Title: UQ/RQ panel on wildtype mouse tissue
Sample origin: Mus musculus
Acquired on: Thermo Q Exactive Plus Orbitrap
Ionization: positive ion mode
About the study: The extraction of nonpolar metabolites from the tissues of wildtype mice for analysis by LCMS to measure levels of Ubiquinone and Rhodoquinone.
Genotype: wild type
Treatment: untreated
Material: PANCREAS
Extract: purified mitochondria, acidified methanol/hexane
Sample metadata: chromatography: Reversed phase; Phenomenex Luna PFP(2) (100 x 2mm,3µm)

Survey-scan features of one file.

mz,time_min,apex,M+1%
748.551,5.89,3.1e4,-
790.629,5.90,5.7e4,-
921.762,5.90,5.2e4,92
920.773,5.91,6.4e4,-
790.615,5.94,5.1e4,-
835.593,5.94,3.3e4,-
686.543,5.94,3.1e4,-
917.686,5.97,3.8e4,70
901.730,5.98,6.8e4,-
794.638,5.99,5.3e4,-
902.713,5.99,3.8e4,-
875.695,5.99,3.6e4,-
638.650,6.00,4.0e4,-
757.566,6.00,3.7e4,-
610.627,6.02,7.9e4,-
871.751,6.02,7.5e4,-
796.524,6.02,3.5e4,-
840.527,6.02,3.3e4,-
891.662,6.02,3.3e4,-
723.510,6.02,3.1e4,-
893.680,6.06,3.5e4,36
892.666,6.08,3.8e4,-
752.639,6.13,6.6e4,63
836.575,6.13,4.1e4,-
794.642,6.14,5.1e4,-
611.630,6.14,3.6e4,-
792.568,6.16,3.3e4,-
836.559,6.19,3.7e4,-
737.554,6.19,3.6e4,-
686.405,6.20,5.7e4,-
796.532,6.20,4.1e4,-
642.512,6.22,3.6e4,39
732.548,6.22,3.2e4,-
908.757,6.23,3.4e4,86
835.588,6.31,3.4e4,-
876.665,6.33,6.8e4,66
923.787,6.34,3.4e4,-
924.792,6.34,3.3e4,-
897.764,6.37,3.3e4,-
734.732,6.40,3.6e4,57
